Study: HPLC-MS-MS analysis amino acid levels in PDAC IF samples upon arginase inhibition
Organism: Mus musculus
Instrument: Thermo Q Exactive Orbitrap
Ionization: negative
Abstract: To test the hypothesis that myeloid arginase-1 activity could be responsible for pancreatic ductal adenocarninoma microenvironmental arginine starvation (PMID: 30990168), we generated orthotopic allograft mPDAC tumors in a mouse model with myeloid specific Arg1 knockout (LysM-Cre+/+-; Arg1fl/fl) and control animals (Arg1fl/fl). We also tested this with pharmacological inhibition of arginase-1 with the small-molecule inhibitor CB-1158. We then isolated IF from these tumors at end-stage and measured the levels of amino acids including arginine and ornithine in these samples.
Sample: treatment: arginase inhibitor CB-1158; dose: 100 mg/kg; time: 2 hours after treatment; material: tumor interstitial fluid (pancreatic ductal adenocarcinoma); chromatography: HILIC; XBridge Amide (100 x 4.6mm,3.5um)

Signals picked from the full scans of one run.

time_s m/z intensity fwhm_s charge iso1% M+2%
267 140.9128 2.8e4 19 - - -
267 396.9839 2.7e4 15 - - -
267 412.9577 2.6e4 15 - - -
267 253.0506 2.2e4 22 - - -
267 320.9973 1.9e4 19 - - -
268 237.9944 1.3e5 17 - - -
268 142.9752 8.8e4 60 - - -
268 404.0159 5.6e4 23 - - -
268 156.9839 5.2e4 16 - - -
268 131.0714 4.2e4 73 - - -
268 293.0044 4.2e4 17 - - -
268 89.0019 3.7e4 55 - - -
268 264.9699 3.6e4 26 - - -
268 190.9822 3.4e4 25 - - -
268 117.0556 3.4e4 52 - - -
268 128.0530 3.1e4 39 - - -
268 148.0439 3.0e4 59 - - -
268 120.0167 2.9e4 33 - - -
268 126.8664 2.6e4 40 - - -
270 89.0281 7.7e4 6 - - -
270 287.0021 7.0e4 16 - - -
270 286.9119 2.9e4 19 - - -
270 336.9106 1.8e4 7 - - -
271 74.0249 3.4e5 214 - - -
271 314.9802 1.1e5 26 - - -
271 202.9878 4.1e4 32 - - -
271 188.8976 2.6e4 19 - - -
271 417.2932 1.9e4 15 - - -
271 89.0544 1.9e4 16 - - -
273 231.9921 1.8e5 16 - - -
273 141.0115 7.6e4 36 - - -
273 238.9939 7.5e4 48 - - -
273 68.9958 4.6e4 28 - - -
273 360.1304 4.5e4 28 - - -
273 154.0576 3.8e4 79 - - -
274 114.0561 6.1e5 229 - - -
274 306.9240 3.6e5 20 - - -
274 178.8806 1.7e5 18 - - -
274 169.9289 1.0e5 41 - - -
274 180.8790 7.2e4 18 - - -
274 122.0248 6.1e4 64 - - -
274 156.9842 5.0e4 13 - - -
274 211.8827 3.9e4 35 - - -
274 129.0503 3.5e4 16 - - -
274 352.9456 2.7e4 13 - - -
274 185.9030 2.7e4 25 - - -
274 164.8912 2.5e4 10 - - -
274 159.8694 2.1e4 20 - - -
274 112.9993 1.8e4 13 - - -
276 242.0072 3.1e5 37 - - -
276 249.8079 4.9e4 22 - - -
276 219.9775 4.3e4 44 - - -
276 336.9714 2.9e4 29 - - -
276 141.0622 2.8e4 76 - - -
276 119.0389 2.2e4 53 - - -
276 168.9143 2.1e4 13 - - -
276 77.0287 2.0e4 15 - - -
277 155.8742 1.6e5 31 - - -
277 247.8097 1.1e5 14 - - -
277 89.0276 7.2e4 32 - - -
277 183.9058 6.9e4 41 - - -
277 235.9536 4.8e4 28 - - -
277 249.0074 2.6e4 51 - - -
277 180.0417 2.5e4 16 - - -
277 104.0353 1.7e4 13 - - -
277 89.1126 1.7e4 6 - - -
279 160.8420 3.4e4 38 - - -
279 162.8391 3.1e4 36 - - -
279 201.9818 2.9e4 41 - - -
279 141.0556 2.2e4 7 - - -
279 143.0543 2.1e4 15 - - -
279 183.0494 2.1e4 44 - - -
279 311.9749 1.8e4 13 - - -
280 190.9487 4.8e4 49 - - -
280 200.0233 2.2e4 16 - - -
280 115.9208 2.2e4 19 - - -
282 130.9442 5.4e4 44 - - -
282 171.0275 3.5e4 45 - - -
282 169.0176 3.3e4 45 - - -
282 138.0562 3.1e4 67 - - -
282 140.9717 3.1e4 73 - - -
282 135.0759 2.7e4 50 - - -
283 167.9318 3.3e5 41 - - -
283 182.0460 2.3e5 48 - - -
283 211.0587 8.9e4 39 - - -
283 243.0100 2.9e4 33 - - -
283 180.0667 2.8e4 47 - - -
283 163.8405 2.5e4 31 - - -
283 195.9331 2.3e4 36 - - -
283 149.0245 2.2e4 17 - - -
283 100.9336 2.2e4 18 - - -
284 89.0024 3.0e4 16 - - -
284 221.0819 2.0e4 7 - - -
284 199.0977 1.8e4 42 - - -
286 227.0328 6.4e4 41 - - -
286 60.0197 4.3e4 6 - - -
286 230.0073 2.0e4 13 - - -
287 414.2140 1.0e5 15 - - -
287 188.9517 7.4e4 49 - - -
287 125.9002 5.7e4 16 - - -
287 214.0333 2.8e4 36 - - -
289 202.0510 4.8e4 36 - - -
289 129.0605 3.9e4 26 - - -
289 257.1759 2.0e4 10 - - -
290 209.0820 2.4e4 37 - - -
290 178.0511 2.3e4 38 - - -
290 201.1497 2.1e4 36 - - -
290 268.0310 2.1e4 22 - - -
290 209.8533 1.6e4 10 - - -
292 383.2444 7.7e4 20 - - -
292 60.0197 4.7e4 6 - - -
292 182.9301 3.6e4 29 - - -
292 115.0594 3.6e4 116 - - -
292 190.8594 2.8e4 26 - - -
292 326.1107 1.9e4 7 - - -
295 353.0735 3.5e4 15 - - -
295 91.0506 2.6e4 70 - - -
295 146.9600 1.7e4 17 - - -
296 261.8127 1.5e5 39 - - -
296 199.8050 1.1e5 25 - - -
296 228.7987 3.0e4 26 - - -
296 89.0375 2.6e4 45 - - -
296 217.8358 2.4e4 23 - - -
296 198.9078 2.1e4 29 - - -
296 365.2467 1.6e4 10 - - -
297 243.8993 2.8e5 16 - - -
297 225.9266 1.2e5 22 - - -
297 245.8948 1.1e5 15 - - -
297 216.8804 6.1e4 23 - - -
297 148.9702 3.2e4 57 - - -
297 111.9613 3.0e4 57 - - -
297 267.2331 1.9e4 32 - - -
299 197.8080 2.5e5 23 - - -
299 316.7394 2.2e5 26 - - -
299 195.8109 1.8e5 34 - - -
299 110.9758 1.8e5 58 - - -
299 259.8131 1.5e5 41 - - -
299 255.8222 5.3e4 23 - - -
299 175.0248 5.3e4 18 - - -
299 257.8194 4.7e4 16 - - -
299 156.9854 4.2e4 9 - - -
299 226.8301 3.5e4 19 - - -
299 189.8616 3.0e4 36 - - -
299 119.0306 2.7e4 76 - - -
299 122.0725 2.2e4 41 - - -
299 119.0315 2.2e4 41 - - -
299 180.0379 1.8e4 9 - - -
300 318.7375 9.7e4 26 - - -
300 215.8377 4.4e4 34 - - -
300 257.1758 1.8e4 12 - - -
302 224.8035 2.1e5 28 - - -
302 226.8012 1.5e5 29 - - -
302 130.9922 8.2e4 48 - - -
302 129.0608 3.8e4 12 - - -
302 119.0253 3.8e4 79 - - -
302 94.0298 3.6e4 76 - - -
302 129.0519 3.3e4 10 - - -
302 218.8765 3.0e4 32 - - -
302 119.0394 2.5e4 51 - - -
302 243.1793 2.5e4 29 - - -
303 465.1664 2.4e5 17 1 17 -
303 129.0509 4.8e4 13 - - -
303 142.0410 3.8e4 73 - - -
303 139.0513 3.2e4 75 - - -
303 191.8583 2.7e4 22 - - -
303 201.8021 2.7e4 25 - - -
303 202.9879 1.8e4 7 - - -
305 374.2217 2.8e4 25 - - -
305 117.0459 2.2e4 12 - - -
305 489.3030 2.1e4 12 - - -
306 256.9707 4.2e5 25 1 7 31
306 303.0723 2.6e5 19 1 12 -
306 134.8652 2.2e5 38 - - -
306 125.9002 9.0e4 20 - - -
306 136.8632 8.5e4 41 - - -
306 487.3058 8.2e4 16 - - -
306 288.1565 7.3e4 26 - - -
306 143.0362 3.1e4 19 - - -
306 263.1346 2.8e4 28 - - -
306 112.9993 2.0e4 45 - - -
306 153.0558 1.6e4 13 - - -
308 401.2412 5.6e4 28 - - -
308 255.2469 1.7e4 12 - - -
309 225.1607 1.9e4 17 - - -
311 134.8893 3.2e4 22 - - -
311 268.7788 2.3e4 17 - - -
311 309.2799 1.7e4 21 - - -
311 367.3588 1.7e4 12 - - -
312 270.7782 2.0e4 10 - - -
315 125.9002 1.1e5 25 - - -
315 114.9362 7.5e4 9 - - -
315 160.8685 2.1e4 41 - - -
315 192.0667 2.0e4 22 - - -
315 395.2752 1.7e4 15 - - -
315 61.9921 1.6e4 13 - - -
317 132.8679 3.2e5 42 - - -
317 158.9119 2.9e5 50 - - -
317 169.8341 1.0e5 29 - - -
317 169.8776 9.0e4 62 - - -
317 167.8368 8.9e4 25 - - -
317 121.9997 5.1e4 150 - - -
317 235.9922 4.2e4 7 - - -
317 156.9844 3.8e4 25 - - -
317 326.1108 1.9e4 22 - - -
317 169.8745 1.6e4 19 - - -
318 308.9111 1.9e4 21 - - -
319 61.9899 6.3e4 20 - - -
319 62.0014 3.4e4 53 - - -
319 171.8744 3.3e4 58 - - -
319 136.8987 2.9e4 18 - - -
319 123.0565 2.9e4 78 - - -
319 61.9754 2.5e4 16 - - -
319 247.9174 1.7e4 10 - - -
319 165.0670 1.6e4 25 - - -
319 138.8601 1.6e4 18 - - -
319 321.8501 1.6e4 18 - - -
321 160.9115 2.6e5 54 - - -
321 171.8317 5.0e4 31 - - -
321 109.0043 4.1e4 124 - - -
321 263.8914 3.0e4 15 - - -
321 237.0018 2.3e4 18 - - -
321 147.9630 2.2e4 35 - - -
321 135.0313 2.0e4 9 - - -
321 223.7983 1.6e4 8 - - -
322 135.8948 7.2e5 29 1 5 28
322 161.9137 7.5e4 24 - - -
322 63.9925 6.3e4 50 - - -
322 138.8901 5.0e4 31 - - -
322 97.0406 3.2e4 50 - - -
322 124.9840 2.8e4 50 - - -
322 236.8726 2.0e4 28 - - -
322 150.8896 2.0e4 16 - - -
322 348.8694 1.8e4 10 - - -
322 255.2468 1.8e4 13 - - -
324 162.9400 7.2e5 38 - - -
324 132.9003 3.1e5 29 - - -
324 153.8686 1.1e5 44 - - -
324 155.8657 7.1e4 32 - - -
324 254.0154 3.9e4 59 - - -
324 105.9604 3.4e4 74 - - -
324 62.9853 3.3e4 22 - - -
324 364.8431 3.1e4 13 - - -
324 121.0408 2.7e4 16 - - -
324 337.8242 2.4e4 18 - - -
324 86.0251 2.0e4 56 - - -
324 154.8689 1.7e4 10 - - -
324 130.0413 1.6e4 12 - - -
325 143.9915 2.1e5 63 - - -
325 267.1964 9.9e4 26 - - -
325 106.0410 9.7e4 22 - - -
325 263.0157 4.9e4 21 - - -
325 164.9381 4.4e4 46 - - -
325 110.0360 2.3e4 30 - - -
325 124.0517 2.1e4 24 - - -
325 126.0310 1.5e4 19 - - -
327 159.9654 1.7e5 56 - - -
327 60.0197 4.0e4 8 - - -
327 134.8992 3.1e4 25 - - -
327 112.0153 2.2e4 35 - - -
327 141.0670 1.5e4 12 - - -
329 127.0514 2.4e4 60 - - -
330 219.0146 2.5e5 29 1 8 -
330 209.8536 4.2e4 9 - - -
330 96.0091 2.8e4 105 - - -
331 135.9210 5.9e5 16 - - -
331 73.0296 5.2e5 229 - - -
331 91.0303 3.0e5 147 - - -
331 121.9441 2.2e5 12 - - -
331 137.9180 1.8e5 15 - - -
331 124.0016 6.0e4 33 - - -
331 72.0092 2.1e4 24 - - -
333 110.8990 7.2e5 7 - - -
333 119.9470 6.0e5 13 - - -
333 92.9280 5.6e5 7 - - -
333 69.0095 4.8e5 109 - - -
333 94.9251 3.4e5 7 - - -
333 118.9696 2.7e5 10 - - -
333 134.9435 2.7e5 9 - - -
333 130.9573 2.1e5 9 - - -
333 160.9354 1.2e5 18 - - -
333 114.9363 9.0e4 21 - - -
333 285.7832 2.6e4 10 - - -
334 99.0087 7.6e5 15 - - -
334 111.0088 6.7e5 12 1 5 -
334 158.9391 5.3e5 31 - - -
334 347.0259 5.2e5 10 1 11 -
334 85.0299 4.5e5 15 - - -
334 117.9287 2.8e5 7 - - -
334 98.0246 2.1e5 47 - - -
334 216.0149 1.8e5 12 - - -
334 289.0565 1.7e5 10 - - -
334 135.9451 1.5e5 6 - - -
334 254.9680 1.2e5 13 - - -
334 393.2780 1.2e5 10 - - -
334 194.9059 1.1e5 9 - - -
334 391.9777 1.1e5 6 - - -
334 114.9341 1.1e5 7 - - -
334 159.9393 9.4e4 29 - - -
334 311.1688 8.4e4 19 - - -
334 83.0142 8.1e4 13 - - -
334 156.0014 8.0e4 93 - - -
334 118.9269 6.2e4 4 - - -
334 325.1845 6.0e4 15 - - -
334 175.0013 4.7e4 7 - - -
334 137.9407 4.6e4 7 - - -
334 239.9972 4.3e4 7 - - -
334 156.9857 4.2e4 9 - - -
334 191.1077 3.6e4 25 - - -
334 429.2496 3.4e4 9 - - -
334 457.2810 3.1e4 9 - - -
334 79.0304 3.1e4 40 - - -
334 297.1530 3.0e4 7 - - -
334 395.2750 2.8e4 7 - - -
334 210.9724 2.7e4 9 - - -
334 393.9749 2.5e4 9 - - -
334 339.2003 2.3e4 24 - - -
336 243.1964 5.1e5 6 1 13 -
336 115.0037 4.8e5 13 - - -
336 413.1822 3.9e5 4 - - -
336 165.0194 3.8e5 13 1 9 -
336 177.0405 3.1e5 10 - - -
336 275.1418 2.0e5 6 - - -
336 263.0408 9.7e4 6 - - -
336 301.0519 8.4e4 10 - - -
336 265.1809 7.4e4 10 - - -
336 152.9961 6.6e4 4 - - -
336 277.1577 6.1e4 6 - - -
336 143.0351 5.4e4 29 - - -
336 167.1078 4.0e4 18 - - -
336 125.0245 3.7e4 20 - - -
337 237.1496 6.0e5 7 1 15 -
337 129.0920 3.3e5 10 - - -
337 163.0402 2.7e5 6 - - -
337 447.1349 2.4e5 6 - - -
337 181.0508 1.7e5 9 - - -
337 241.0720 1.4e5 4 - - -
337 315.2545 1.3e5 9 - - -
337 191.0562 1.3e5 10 - - -
337 267.0903 1.2e5 10 - - -
337 227.1654 9.6e4 9 - - -
337 155.1078 9.5e4 9 - - -
337 379.2490 7.1e4 6 - - -
337 481.1876 7.1e4 6 - - -
337 251.1418 6.5e4 6 - - -
337 361.1509 4.8e4 7 - - -
337 241.1447 3.7e4 10 - - -
337 138.0561 3.0e4 6 - - -
339 202.0511 7.0e5 7 1 10 -
339 190.9487 4.8e5 7 - - -
339 481.2809 3.4e5 6 - - -
339 253.1446 3.3e5 7 - - -
339 163.0766 3.1e5 7 - - -
339 211.1340 3.1e5 7 - - -
339 221.0819 2.3e5 6 - - -
339 227.0327 1.8e5 7 - - -
339 192.0827 1.8e5 7 - - -
339 141.0921 1.7e5 9 - - -
339 183.1027 1.7e5 9 - - -
339 335.2233 1.4e5 7 - - -
339 244.1377 1.3e5 7 - - -
339 211.0588 1.3e5 7 - - -
339 135.0760 1.3e5 7 - - -
339 228.1605 1.1e5 6 - - -
339 233.1181 1.1e5 6 - - -
339 483.1768 1.1e5 7 - - -
339 313.2384 1.0e5 10 - - -
339 171.0777 1.0e5 7 - - -
339 270.2075 9.8e4 7 - - -
339 321.0831 9.4e4 8 - - -
339 285.2071 9.3e4 7 - - -
339 197.1183 9.2e4 7 - - -
339 287.2229 9.0e4 7 - - -
339 283.1915 8.7e4 7 - - -
339 177.0922 8.4e4 6 - - -
339 95.0251 8.2e4 20 - - -
339 180.0667 8.0e4 9 - - -
339 252.1605 7.6e4 6 - - -
339 251.1291 6.5e4 6 - - -
339 249.1263 6.4e4 6 - - -
339 227.1289 6.3e4 10 - - -
339 198.0407 6.2e4 9 - - -
339 153.0558 5.5e4 9 - - -
339 209.1182 5.3e4 13 - - -
339 327.2179 5.1e4 10 - - -
339 349.2028 5.1e4 7 - - -
339 155.0715 4.6e4 11 - - -
339 449.1957 4.6e4 6 - - -
339 209.0943 4.6e4 9 - - -
339 149.0244 4.5e4 10 - - -
339 337.2384 4.3e4 16 - - -
339 207.1027 4.3e4 6 - - -
339 170.0461 3.9e4 16 - - -
339 180.0304 3.8e4 6 - - -
339 126.0560 3.8e4 10 - - -
339 363.2546 3.8e4 6 - - -
339 168.0303 3.2e4 19 - - -
339 206.1632 3.1e4 48 - - -
340 229.0578 5.0e5 7 - - -
340 333.2075 4.5e5 7 1 24 -
340 178.0511 3.5e5 7 - - -
